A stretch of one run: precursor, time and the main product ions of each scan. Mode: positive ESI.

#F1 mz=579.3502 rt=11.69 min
(579.348 : 100)
(327.226 : 14)
(242.898 : 14)
(373.240 : 13)
(95.083 : 13)
(475.275 : 12)
(194.996 : 12)
(439.133 : 11)
(376.009 : 10)
(443.133 : 10)

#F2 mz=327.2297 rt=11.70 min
(327.229 : 100)
(233.900 : 20)
(220.868 : 14)
(215.889 : 13)
(263.890 : 9)
(325.216 : 9)
(261.895 : 8)
(115.963 : 8)
(238.880 : 8)
(218.899 : 7)

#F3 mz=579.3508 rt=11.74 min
(579.351 : 100)
(255.057 : 15)
(373.227 : 14)
(327.230 : 14)
(124.095 : 12)
(576.513 : 12)
(393.089 : 11)
(411.148 : 11)
(411.179 : 9)
(313.271 : 9)

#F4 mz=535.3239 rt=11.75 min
(535.324 : 100)
(329.242 : 24)
(319.799 : 21)
(95.095 : 20)
(491.250 : 18)
(364.785 : 16)
(532.568 : 16)
(137.038 : 16)
(381.792 : 15)
(217.819 : 14)

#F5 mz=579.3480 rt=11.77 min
(579.349 : 100)
(301.141 : 18)
(90.974 : 15)
(577.370 : 12)
(498.187 : 11)
(373.237 : 11)
(409.204 : 11)
(497.397 : 10)
(133.101 : 10)
(221.043 : 10)

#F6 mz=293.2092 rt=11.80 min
(115.964 : 100)
(117.960 : 64)
(229.956 : 22)
(133.975 : 20)
(119.953 : 16)
(211.947 : 10)
(121.108 : 8)
(126.977 : 7)
(229.880 : 7)
(249.958 : 7)

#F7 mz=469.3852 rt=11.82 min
(469.385 : 100)
(189.013 : 7)
(467.532 : 7)
(399.408 : 6)
(213.084 : 5)
(466.538 : 5)
(260.942 : 5)
(130.979 : 5)
(296.273 : 5)
(293.116 : 5)

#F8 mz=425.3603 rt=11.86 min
(425.361 : 100)
(173.014 : 15)
(186.981 : 14)
(174.991 : 12)
(189.015 : 11)
(170.993 : 10)
(253.069 : 10)
(199.004 : 10)
(172.996 : 9)
(184.983 : 9)

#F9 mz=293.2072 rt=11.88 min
(115.964 : 100)
(117.959 : 60)
(211.952 : 21)
(133.973 : 15)
(116.970 : 15)
(229.958 : 14)
(119.954 : 13)
(291.272 : 10)
(164.079 : 8)
(151.118 : 8)

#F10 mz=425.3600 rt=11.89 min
(425.361 : 100)
(189.008 : 16)
(158.996 : 14)
(126.986 : 12)
(167.015 : 11)
(203.025 : 11)
(195.068 : 11)
(209.076 : 10)
(116.972 : 10)
(174.987 : 10)

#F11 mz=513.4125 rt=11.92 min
(513.412 : 100)
(256.267 : 14)
(343.224 : 10)
(283.265 : 8)
(318.791 : 7)
(328.230 : 7)
(337.813 : 5)
(89.060 : 5)
(293.215 : 5)
(167.997 : 4)

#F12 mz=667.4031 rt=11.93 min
(667.405 : 100)
(365.140 : 28)
(343.223 : 25)
(149.101 : 18)
(321.240 : 18)
(233.077 : 16)
(148.837 : 15)
(329.210 : 15)
(215.108 : 15)
(260.978 : 15)

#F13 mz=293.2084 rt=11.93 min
(115.964 : 100)
(117.960 : 76)
(133.975 : 16)
(147.086 : 10)
(247.967 : 10)
(211.952 : 8)
(101.063 : 8)
(229.956 : 8)
(97.956 : 7)
(185.963 : 7)

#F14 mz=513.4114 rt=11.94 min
(513.413 : 100)
(256.265 : 8)
(228.235 : 5)
(458.806 : 5)
(283.262 : 5)
(511.542 : 4)
(381.188 : 4)
(211.064 : 4)
(328.229 : 4)
(289.798 : 4)

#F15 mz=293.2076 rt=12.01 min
(117.961 : 100)
(115.963 : 96)
(211.945 : 26)
(229.960 : 24)
(291.267 : 19)
(133.975 : 18)
(213.940 : 17)
(119.955 : 16)
(247.968 : 15)
(252.155 : 13)

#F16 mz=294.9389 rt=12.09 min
(115.964 : 100)
(117.960 : 53)
(133.977 : 29)
(119.957 : 23)
(116.968 : 18)
(211.947 : 18)
(229.956 : 18)
(118.960 : 14)
(247.971 : 12)
(293.181 : 11)

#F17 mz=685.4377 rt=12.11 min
(685.432 : 100)
(682.571 : 10)
(683.534 : 10)
(267.001 : 9)
(549.196 : 9)
(638.851 : 9)
(305.253 : 9)
(549.373 : 8)
(673.461 : 8)
(251.912 : 8)

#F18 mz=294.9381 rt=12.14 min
(117.960 : 100)
(115.965 : 55)
(119.954 : 30)
(133.973 : 20)
(229.956 : 16)
(116.967 : 14)
(211.947 : 13)
(120.955 : 8)
(173.059 : 8)
(74.940 : 8)

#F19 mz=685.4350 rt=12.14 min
(685.432 : 100)
(356.065 : 20)
(147.069 : 18)
(174.944 : 17)
(339.210 : 16)
(529.156 : 15)
(682.800 : 15)
(319.249 : 15)
(358.179 : 14)
(185.053 : 14)

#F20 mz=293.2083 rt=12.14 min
(115.964 : 100)
(117.959 : 48)
(133.975 : 36)
(211.945 : 26)
(291.268 : 25)
(158.968 : 22)
(119.959 : 19)
(247.964 : 17)
(229.957 : 16)
(234.122 : 14)

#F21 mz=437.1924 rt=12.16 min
(437.193 : 100)
(116.968 : 15)
(131.041 : 13)
(435.327 : 12)
(242.094 : 11)
(174.985 : 10)
(141.019 : 10)
(391.270 : 10)
(225.075 : 10)
(303.124 : 10)

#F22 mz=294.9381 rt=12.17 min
(115.964 : 100)
(117.960 : 99)
(133.973 : 31)
(211.950 : 28)
(213.941 : 22)
(116.973 : 17)
(119.957 : 16)
(229.957 : 16)
(247.965 : 14)
(118.962 : 12)

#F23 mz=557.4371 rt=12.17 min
(557.436 : 100)
(555.365 : 16)
(250.176 : 14)
(465.137 : 10)
(555.423 : 10)
(133.085 : 10)
(314.021 : 10)
(547.855 : 9)
(323.207 : 9)
(357.179 : 9)

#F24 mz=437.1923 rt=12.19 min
(437.192 : 100)
(86.099 : 14)
(303.125 : 14)
(199.001 : 12)
(311.139 : 9)
(370.211 : 9)
(177.024 : 9)
(257.163 : 9)
(341.171 : 9)
(259.086 : 9)

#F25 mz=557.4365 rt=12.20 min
(557.437 : 100)
(297.166 : 9)
(257.055 : 9)
(255.052 : 8)
(421.119 : 7)
(329.152 : 7)
(221.146 : 7)
(115.966 : 7)
(177.069 : 7)
(468.112 : 7)

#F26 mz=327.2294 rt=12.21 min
(327.230 : 100)
(215.892 : 20)
(233.899 : 19)
(325.217 : 15)
(228.896 : 13)
(243.887 : 12)
(116.970 : 12)
(245.877 : 11)
(238.881 : 9)
(192.873 : 9)

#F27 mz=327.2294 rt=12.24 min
(327.229 : 100)
(325.218 : 15)
(233.900 : 14)
(215.890 : 13)
(115.964 : 13)
(261.893 : 13)
(235.893 : 11)
(210.883 : 9)
(243.882 : 9)
(212.883 : 9)

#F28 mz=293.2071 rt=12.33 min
(115.964 : 100)
(117.960 : 61)
(229.956 : 21)
(247.967 : 13)
(119.952 : 11)
(231.945 : 11)
(291.271 : 9)
(116.971 : 8)
(135.972 : 8)
(133.974 : 8)

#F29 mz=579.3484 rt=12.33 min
(579.349 : 100)
(373.233 : 18)
(577.484 : 16)
(534.216 : 16)
(83.086 : 15)
(231.064 : 14)
(343.228 : 13)
(576.424 : 13)
(301.162 : 12)
(577.325 : 12)

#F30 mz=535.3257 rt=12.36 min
(535.324 : 100)
(318.790 : 17)
(408.786 : 13)
(379.801 : 12)
(196.072 : 11)
(336.805 : 11)
(368.725 : 10)
(264.975 : 10)
(310.828 : 10)
(329.238 : 10)

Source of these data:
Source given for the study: environmental samples
Mass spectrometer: maXis
Preparation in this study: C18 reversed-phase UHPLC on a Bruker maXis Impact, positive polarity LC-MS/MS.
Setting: cave
Material: bacterial isolate
Dataset: Cave Bacteria Metabolic Profiling
MassIVE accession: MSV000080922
